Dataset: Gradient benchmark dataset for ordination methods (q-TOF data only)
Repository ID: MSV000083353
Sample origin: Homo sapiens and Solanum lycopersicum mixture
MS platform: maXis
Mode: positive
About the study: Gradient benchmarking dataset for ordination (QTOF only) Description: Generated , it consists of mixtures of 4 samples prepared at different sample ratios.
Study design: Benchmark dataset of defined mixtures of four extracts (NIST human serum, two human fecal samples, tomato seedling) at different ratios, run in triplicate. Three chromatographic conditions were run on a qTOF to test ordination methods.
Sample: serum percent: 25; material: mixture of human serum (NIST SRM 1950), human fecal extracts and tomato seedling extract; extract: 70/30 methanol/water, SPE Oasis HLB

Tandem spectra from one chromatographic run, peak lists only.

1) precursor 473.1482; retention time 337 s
peaks = [(95.0863,15),(161.1297,10),(171.1210,11),(173.1337,10),(189.1617,10),(273.2250,14),(309.1716,8),(427.3224,9),(430.3424,14),(473.1443,100)]

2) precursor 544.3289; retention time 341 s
peaks = [(199.1483,30),(209.1323,21),(213.1594,22),(227.1428,45),(236.0911,55),(295.2399,22),(319.2405,40),(337.2513,80),(490.2953,100),(491.2963,27)]

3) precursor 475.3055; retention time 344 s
peaks = [(109.1036,7),(159.1167,12),(165.0924,7),(211.1456,7),(213.1600,11),(255.2093,7),(256.2128,8),(281.2288,10),(282.2281,8),(475.3041,100)]

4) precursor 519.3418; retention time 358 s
peaks = [(100.0770,8),(141.0663,100),(413.2361,9),(417.3094,17),(431.2481,9),(432.2534,6),(449.2588,7),(486.3975,10),(517.3500,12),(519.3441,90)]

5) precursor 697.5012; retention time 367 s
peaks = [(307.2241,13),(413.2657,100),(414.2691,25),(415.2721,4)]

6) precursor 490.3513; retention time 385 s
peaks = [(85.0281,8),(104.1064,12),(144.1015,9),(147.1160,11),(153.0389,9),(178.0494,14),(184.0734,100),(196.0605,27),(472.3030,11),(490.3500,34)]

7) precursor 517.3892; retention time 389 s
peaks = [(104.1088,5),(184.0739,31),(311.2621,6),(356.2986,9),(457.1960,4),(457.2321,14),(487.3720,10),(488.3755,8),(515.3352,9),(517.3862,100)]

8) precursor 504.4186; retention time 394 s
peaks = [(100.0771,64),(147.1189,11),(370.3076,33),(406.2359,35),(407.2488,18),(424.2474,14),(486.4059,100),(487.4097,38),(488.4264,15),(504.4136,19)]

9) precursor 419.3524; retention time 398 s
peaks = [(201.0820,6),(242.1081,5),(255.2097,3),(256.1248,10),(270.1400,100),(282.1393,3),(284.1552,21),(342.1597,7),(344.1776,11)]

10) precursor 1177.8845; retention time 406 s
peaks = [(339.2674,6),(357.2783,100),(358.2813,24),(375.2892,16),(376.2927,4),(785.5909,8),(786.5952,4)]

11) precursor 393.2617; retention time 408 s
peaks = [(93.0676,6),(110.0965,7),(121.0631,10),(159.1130,8),(195.0788,7),(195.1355,7),(333.2451,9),(353.1700,10),(357.2769,7),(393.2586,100)]

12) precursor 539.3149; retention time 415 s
peaks = [(104.1077,47),(146.9820,19),(184.0726,10),(240.1004,5),(337.2043,9),(337.2726,18),(439.2158,5),(473.1986,12),(483.2478,100),(502.3292,10)]

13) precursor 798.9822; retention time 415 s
peaks = [(104.1070,100),(184.0725,24),(240.1013,7),(432.2437,7),(473.2010,8),(483.2464,34),(502.3257,11),(520.3368,27),(521.3605,6),(542.3188,21)]

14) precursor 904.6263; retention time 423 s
peaks = [(282.2748,7),(313.2728,100),(314.2751,14),(393.2397,7),(397.3104,14),(398.3156,7),(415.3177,12),(436.2834,24),(454.2933,86),(455.2963,18)]

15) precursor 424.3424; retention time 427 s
peaks = [(85.0300,100),(109.1031,12),(144.1043,32),(149.1366,10),(165.0925,19),(175.1472,10),(184.0753,9),(189.1653,19),(263.2457,12),(424.3397,93)]

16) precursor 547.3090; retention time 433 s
peaks = [(125.0005,7),(184.0742,100),(185.0780,8),(215.1797,5),(236.0871,6),(339.2660,8),(492.3115,14),(493.3059,4),(530.2560,5),(532.3019,32)]

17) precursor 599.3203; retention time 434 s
peaks = [(109.0286,3),(155.0119,15),(247.2436,3),(261.0343,5),(265.2508,6),(335.0712,3),(339.2885,100),(340.2937,31),(341.2918,4)]

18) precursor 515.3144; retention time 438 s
peaks = [(104.1075,42),(146.9822,17),(184.0737,6),(216.9793,4),(240.0980,4),(313.2740,27),(415.2216,3),(449.1959,4),(459.2480,100),(478.3293,8)]

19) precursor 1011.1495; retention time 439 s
peaks = [(104.1075,71),(184.0740,7),(459.2478,41),(460.2491,6),(478.3300,7),(496.3407,30),(497.3461,7),(510.3556,7),(518.3198,100),(519.3235,21)]

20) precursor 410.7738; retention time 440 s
peaks = [(104.1075,24),(184.0738,100),(192.9563,15),(228.9774,22),(267.1637,47),(285.1720,14),(295.1980,16),(296.0565,18),(313.2039,29),(331.2142,28)]

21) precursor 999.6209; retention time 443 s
peaks = [(187.1482,32),(191.1797,19),(201.1639,45),(235.1328,54),(391.2988,33),(437.3042,100),(438.3096,23),(453.2971,21),(455.3166,24),(481.2957,27)]

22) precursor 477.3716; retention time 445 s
peaks = [(149.0933,12),(161.1059,9),(165.0895,25),(308.2937,18),(339.2866,100),(381.3245,69),(382.3246,14),(399.3363,34),(400.3377,8),(445.3393,13)]

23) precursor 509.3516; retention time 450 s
peaks = [(98.9759,31),(158.9962,23),(192.1094,34),(305.1773,26),(307.1584,100),(323.1887,25),(346.2238,20),(347.1889,26),(365.2004,35),(425.2210,37)]

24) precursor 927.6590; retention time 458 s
peaks = [(317.1783,23),(335.1891,100),(336.1916,17),(353.1999,49),(354.2032,11),(371.2086,8),(595.4033,27),(596.4083,12),(613.4142,12),(631.4260,8)]

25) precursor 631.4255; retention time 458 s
peaks = [(317.1786,26),(318.1828,5),(335.1883,100),(336.1910,16),(353.1978,28),(354.2029,7)]

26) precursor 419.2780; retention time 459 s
peaks = [(151.0749,45),(184.0753,29),(191.1048,34),(205.1215,10),(317.1759,15),(335.1885,39),(339.2178,10),(353.1976,20),(417.2530,22),(419.2767,100)]

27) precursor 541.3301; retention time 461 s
peaks = [(104.1074,37),(146.9819,16),(184.0744,6),(339.2219,3),(339.2892,22),(475.2102,5),(485.2632,100),(486.2686,6),(504.3441,8)]

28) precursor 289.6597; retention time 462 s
peaks = [(104.1064,20),(124.9999,30),(181.0259,22),(184.0735,81),(196.9277,33),(214.9391,68),(237.9897,38),(256.0032,100),(272.9900,28),(274.9883,23)]

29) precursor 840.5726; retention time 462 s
peaks = [(104.1076,31),(146.9819,5),(485.2635,92),(486.2665,23),(487.2684,3),(544.3369,100),(545.3412,27),(546.3408,4)]

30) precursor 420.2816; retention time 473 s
peaks = [(93.0712,15),(109.0600,11),(165.0908,12),(173.1055,15),(307.1582,13),(359.2557,62),(360.2561,18),(405.3231,40),(418.2581,13),(420.2756,100)]

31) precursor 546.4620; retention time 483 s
peaks = [(128.1067,83),(184.0737,4),(197.1700,7),(251.1273,4),(370.3118,15),(371.3243,5),(427.3725,6),(497.4185,8),(514.4356,100),(515.4391,31)]

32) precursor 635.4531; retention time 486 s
peaks = [(134.0603,7),(152.0711,14),(243.0948,6),(261.1077,8),(319.1929,12),(321.2362,9),(337.2040,88),(338.2051,17),(355.2162,100),(356.2202,20)]

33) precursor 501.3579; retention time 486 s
peaks = [(100.0506,2),(119.0796,2),(140.0826,3),(147.0907,5),(162.0499,2),(179.0670,2),(483.3354,2),(485.3517,2),(499.3763,17),(501.3549,100)]

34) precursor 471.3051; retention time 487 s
peaks = [(98.9847,89),(155.0108,100),(157.0163,8),(173.0239,17),(184.9910,8),(189.1642,9),(191.1779,10),(196.0608,10),(202.1665,8),(203.1738,7)]

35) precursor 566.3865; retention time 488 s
peaks = [(151.0762,4),(165.0912,100),(166.0964,11),(177.0920,5),(205.1214,8),(358.2867,3),(426.3506,4),(427.3526,12),(428.3588,5)]

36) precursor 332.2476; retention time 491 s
peaks = [(91.0557,18),(98.9744,13),(109.1040,10),(239.1364,29),(240.2679,61),(275.1684,16),(279.1578,13),(293.1778,100),(294.1859,11),(311.1844,14)]

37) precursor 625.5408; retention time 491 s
peaks = [(295.2626,4),(393.9714,5),(475.9925,5),(477.9918,8),(540.0049,17),(541.0079,9),(558.0157,7),(622.0290,100),(623.0325,63),(624.0350,12)]

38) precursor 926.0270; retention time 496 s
peaks = [(274.0832,29),(313.1877,28),(343.1445,26),(371.1380,100),(372.1401,26),(456.2284,28),(484.2234,93),(597.3097,71),(668.3502,30),(739.3832,31)]

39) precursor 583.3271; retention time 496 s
peaks = [(137.1365,6),(155.0110,100),(267.2662,8),(289.2953,6),(339.2228,6),(341.3022,28),(342.3074,10),(475.9888,8),(526.2917,6),(558.0281,17)]

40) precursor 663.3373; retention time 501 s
peaks = [(180.0978,4),(335.2584,10),(337.1755,15),(339.1521,6),(349.2355,36),(350.2440,7),(494.4899,11),(543.3840,4),(622.0320,4),(663.3350,100)]

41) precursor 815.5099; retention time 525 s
peaks = [(184.0726,2),(349.2042,1),(351.2537,1),(485.3452,1),(490.3272,6),(517.3112,1),(524.3592,1),(524.3792,1),(525.3860,1),(815.5110,100)]

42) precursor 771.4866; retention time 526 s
peaks = [(109.1038,1),(184.0708,2),(279.2348,1),(351.2491,4),(352.2660,1),(353.1558,1),(353.2597,1),(354.1999,1),(435.1828,1),(771.4863,100)]

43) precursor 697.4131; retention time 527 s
peaks = [(123.0431,1),(135.1228,1),(351.2472,1),(367.2142,2),(368.2138,1),(391.2436,1),(427.2366,2),(639.4137,3),(640.4169,1),(697.4142,100)]

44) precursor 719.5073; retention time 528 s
peaks = [(331.2237,4),(351.2502,34),(352.2537,7),(353.2643,4),(391.2450,100),(392.2486,21),(393.2526,3)]

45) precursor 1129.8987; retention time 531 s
peaks = [(195.1384,4),(223.1693,3),(249.1849,3),(263.2018,3),(323.2733,5),(341.2834,15),(342.2870,4),(359.2940,100),(360.2977,25)]

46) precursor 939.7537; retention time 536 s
peaks = [(339.2210,20),(340.2250,4),(357.2307,50),(358.2339,9),(375.2418,8),(639.4868,100),(640.4899,38),(641.4922,8)]

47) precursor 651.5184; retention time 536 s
peaks = [(323.2561,11),(336.1744,5),(337.2712,37),(338.2743,7),(351.2503,100),(352.2547,20)]

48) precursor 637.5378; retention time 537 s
peaks = [(321.2108,3),(323.2548,46),(324.2590,9),(337.2707,100),(338.2738,20),(339.2198,21),(357.2307,21),(375.2415,3)]

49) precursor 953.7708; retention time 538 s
peaks = [(336.1729,12),(339.2211,36),(340.2212,7),(357.2309,94),(358.2345,23),(375.2431,17),(639.4868,100),(640.4894,37),(653.5018,85),(654.5048,31)]

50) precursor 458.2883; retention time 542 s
peaks = [(109.1019,10),(121.0673,9),(165.0882,19),(205.1206,9),(253.1019,9),(357.2357,10),(399.2498,10),(440.2805,12),(456.2482,9),(458.2863,100)]

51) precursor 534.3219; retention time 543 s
peaks = [(252.9686,4),(256.2677,4),(264.0915,4),(356.2592,8),(374.2674,16),(376.0921,4),(516.3145,6),(531.3624,5),(532.2720,4),(534.3162,100)]

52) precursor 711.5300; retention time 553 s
peaks = [(188.1142,25),(197.1213,14),(333.2106,26),(337.2690,28),(356.2468,45),(359.2592,46),(360.2558,13),(373.2358,17),(375.2513,100),(376.2532,31)]

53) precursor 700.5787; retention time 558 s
peaks = [(190.1299,10),(199.1352,6),(360.2788,37),(360.7801,18),(361.2818,4),(363.2863,100),(364.2896,8)]

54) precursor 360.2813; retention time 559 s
peaks = [(98.9758,38),(151.1136,25),(160.1183,33),(169.1252,33),(172.1219,17),(178.1320,24),(181.1252,46),(190.1309,47),(303.1974,17),(321.2096,100)]

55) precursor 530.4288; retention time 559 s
peaks = [(98.9759,12),(169.1246,8),(181.1251,28),(190.1307,100),(199.1364,32),(303.1987,9),(321.2118,27),(360.2779,41),(360.7814,18),(379.2511,9)]

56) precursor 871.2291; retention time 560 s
peaks = [(190.1299,6),(199.1350,4),(360.2788,100),(360.7804,44),(361.2820,12),(361.7831,4),(530.4278,7),(530.9299,5)]

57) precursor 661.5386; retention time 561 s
peaks = [(321.2391,100),(322.2429,18),(363.2859,16),(364.2888,4)]

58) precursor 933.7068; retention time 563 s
peaks = [(337.2052,10),(355.2155,29),(356.2186,6),(373.2260,6),(635.4553,100),(636.4586,36),(637.4609,8)]

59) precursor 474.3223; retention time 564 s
peaks = [(132.0446,5),(134.0592,8),(153.0429,4),(160.0399,20),(178.0498,63),(179.0531,6),(196.0604,100),(197.0638,10),(355.2157,5)]

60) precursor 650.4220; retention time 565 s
peaks = [(215.0574,16),(271.0867,12),(321.2408,26),(334.1601,14),(350.1540,25),(353.1759,27),(370.1883,17),(371.1876,100),(372.1890,18),(373.1866,37)]

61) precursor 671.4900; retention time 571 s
peaks = [(125.0202,3),(321.2401,16),(322.2443,3),(373.2344,100),(374.2381,20),(375.2408,4)]

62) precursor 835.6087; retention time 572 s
peaks = [(321.2778,4),(373.2334,15),(483.3017,3),(484.3529,12),(485.3597,100),(486.3622,32),(487.3670,5)]

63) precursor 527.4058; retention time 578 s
peaks = [(98.9755,17),(189.1218,100),(190.1259,4),(198.1272,52),(335.2247,6),(358.2626,37),(358.7642,19),(359.2655,4),(377.2365,30),(378.2396,7)]

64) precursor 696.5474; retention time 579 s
peaks = [(189.1221,26),(198.1273,24),(358.2628,100),(358.7647,45),(359.2659,12),(361.2707,95),(362.2744,8),(377.2360,9)]

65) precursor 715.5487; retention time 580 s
peaks = [(361.2709,59),(362.2737,14),(377.2657,100),(378.2691,23)]

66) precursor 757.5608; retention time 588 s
peaks = [(184.0733,100),(185.0730,5),(375.2483,13),(377.2659,57),(378.2705,8),(399.2498,17),(400.2545,17),(401.2583,19),(403.2809,58),(404.2864,22)]

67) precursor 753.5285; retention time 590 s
peaks = [(184.0766,5),(317.2474,3),(375.2439,5),(377.2318,4),(377.2658,16),(399.2494,100),(400.2531,21),(400.3195,6),(401.2645,9),(403.2783,12)]

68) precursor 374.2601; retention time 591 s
peaks = [(95.0849,10),(109.1001,8),(131.0024,21),(135.1166,7),(149.0123,11),(167.0226,8),(263.2385,7),(319.1949,47),(337.2040,100),(338.2076,15)]

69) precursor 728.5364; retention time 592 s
peaks = [(197.1196,25),(243.1424,6),(319.1947,11),(337.2052,23),(374.2580,78),(374.7600,38),(375.2609,11),(377.2656,100),(378.2697,10),(393.2310,8)]

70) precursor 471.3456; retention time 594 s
peaks = [(134.0588,1),(173.0570,1),(187.1516,1),(209.0771,1),(213.0867,2),(223.0959,1),(321.2761,11),(322.2747,3),(337.2039,1),(471.3439,100)]

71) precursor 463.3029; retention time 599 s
peaks = [(105.0735,8),(149.0983,12),(151.0767,13),(165.0901,73),(166.0948,14),(179.1051,12),(205.1223,12),(403.2778,50),(404.2796,13),(463.3041,100)]

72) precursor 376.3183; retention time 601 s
peaks = [(93.0716,13),(107.0867,9),(117.0718,12),(120.0816,7),(145.1011,13),(255.0672,10),(317.1748,16),(335.1891,13),(361.3309,7),(376.3157,100)]

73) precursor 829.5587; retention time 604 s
peaks = [(277.2148,17),(426.2760,87),(427.2799,100),(428.2815,27),(471.3470,25),(472.3500,8),(479.2696,9),(479.3198,17),(573.4943,13),(829.5562,58)]

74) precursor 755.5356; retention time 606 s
peaks = [(184.0720,15),(375.2498,100),(376.2548,24),(377.2582,3),(403.2824,45),(404.2853,13),(407.2750,3)]

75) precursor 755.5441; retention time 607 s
peaks = [(184.0739,6),(375.2502,100),(376.2536,20),(403.2812,37),(404.2859,8)]

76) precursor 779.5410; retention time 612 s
peaks = [(125.0219,7),(184.0743,6),(399.2497,100),(400.2519,26),(401.2648,27),(402.2776,5),(403.2811,78),(404.2921,5)]

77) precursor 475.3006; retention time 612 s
peaks = [(149.0968,8),(165.0897,16),(178.0502,9),(196.0611,8),(251.0476,100),(252.0507,11),(307.1114,92),(308.1165,12),(363.1709,58),(364.1701,10)]

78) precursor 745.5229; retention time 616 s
peaks = [(262.1800,6),(375.2509,100),(376.2530,23),(377.2544,4),(392.3147,3),(393.2594,20),(394.2640,5)]

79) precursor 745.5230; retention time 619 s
peaks = [(375.2505,100),(376.2545,23),(393.2613,92),(394.2636,21),(403.2809,16),(404.2839,4)]

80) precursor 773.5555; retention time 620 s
peaks = [(333.2409,4),(393.2612,100),(394.2646,24),(395.2676,4),(401.2661,18),(402.2681,6),(403.2813,61),(404.2863,13)]

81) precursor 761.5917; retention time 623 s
peaks = [(184.0727,14),(376.2530,4),(379.2819,100),(380.2843,26),(393.2614,8),(401.2686,4),(402.2710,5),(403.2819,9),(405.2974,53),(406.3019,14)]

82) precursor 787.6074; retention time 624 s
peaks = [(184.0748,8),(401.2681,6),(402.2718,4),(403.2807,13),(404.2835,5),(405.2975,100),(406.3012,22),(433.2927,6)]

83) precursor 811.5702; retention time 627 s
peaks = [(401.2650,25),(402.2706,6),(433.2922,100),(434.2963,26),(435.2995,4)]

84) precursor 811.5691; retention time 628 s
peaks = [(401.2657,22),(402.2684,6),(433.2914,100),(434.2946,26),(435.2978,4)]

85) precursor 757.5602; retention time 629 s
peaks = [(379.2822,23),(380.2850,5),(401.2661,100),(402.2696,25),(403.2729,3)]

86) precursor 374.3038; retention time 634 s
peaks = [(98.9815,11),(116.9837,6),(119.0827,5),(170.1038,5),(313.2019,5),(331.2133,7),(351.9626,6),(374.3023,100)]

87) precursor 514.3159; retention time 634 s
peaks = [(134.0585,28),(160.0407,63),(178.0504,100),(179.0540,24),(238.0707,61),(354.2428,42),(372.2544,70),(373.2579,22),(412.2848,69),(514.3186,27)]

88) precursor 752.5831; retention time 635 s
peaks = [(374.3030,100),(375.2552,3),(375.3051,26),(401.2668,28),(402.2710,3)]

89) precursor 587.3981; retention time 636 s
peaks = [(209.1194,100),(218.1257,43),(219.0177,14),(333.2106,13),(357.2093,24),(375.2192,47),(376.2232,13),(398.2573,19),(399.2191,17),(417.2289,13)]

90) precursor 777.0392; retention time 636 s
peaks = [(209.1197,8),(218.1253,4),(398.2580,17),(398.7602,9),(401.2658,100),(402.2691,15)]

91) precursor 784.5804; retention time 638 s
peaks = [(125.0214,3),(401.2659,100),(402.2690,62),(403.2719,27),(404.2761,5),(405.2967,20),(406.3001,5)]

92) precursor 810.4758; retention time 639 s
peaks = [(184.0720,19),(301.2533,25),(330.1648,28),(331.1711,21),(349.1803,21),(362.1521,25),(372.1748,39),(373.1806,100),(433.2039,27),(606.4074,25)]

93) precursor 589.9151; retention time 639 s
peaks = [(113.0606,22),(209.1199,100),(218.1256,50),(333.2109,19),(357.2095,35),(375.2202,57),(376.2226,19),(398.2564,16),(399.2197,18),(417.2328,19)]

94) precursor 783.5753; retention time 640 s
peaks = [(398.2596,3),(401.2659,100),(402.2692,51),(403.2725,10),(405.2970,19),(406.3006,4)]

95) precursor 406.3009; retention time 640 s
peaks = [(93.0728,26),(95.0505,23),(105.0726,20),(169.0176,38),(175.0001,22),(187.0291,20),(189.0211,19),(195.0432,21),(345.2776,19),(406.3031,100)]

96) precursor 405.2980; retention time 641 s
peaks = [(109.1030,5),(113.0629,7),(121.1024,4),(165.0854,4),(339.2158,6),(345.2746,12),(362.2426,6),(402.2668,8),(403.2699,29),(405.2953,100)]

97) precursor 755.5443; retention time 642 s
peaks = [(184.0731,4),(374.3035,10),(377.2662,29),(378.2685,5),(401.2651,100),(402.2691,24),(403.2739,4)]

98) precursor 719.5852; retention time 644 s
peaks = [(149.1316,7),(308.2923,15),(309.2811,7),(363.2844,60),(364.2917,12),(365.1300,7),(377.2672,17),(378.2706,7),(379.2825,100),(380.2867,14)]

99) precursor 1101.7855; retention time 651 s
peaks = [(337.1676,100),(338.1720,20),(339.1628,34),(341.1254,8),(376.2060,11),(378.1870,8),(436.2258,17),(439.2355,96),(440.2349,26),(441.2304,38)]

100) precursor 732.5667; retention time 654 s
peaks = [(376.2733,11),(376.7751,6),(377.2659,47),(378.2693,10),(379.2812,100),(380.2851,10)]
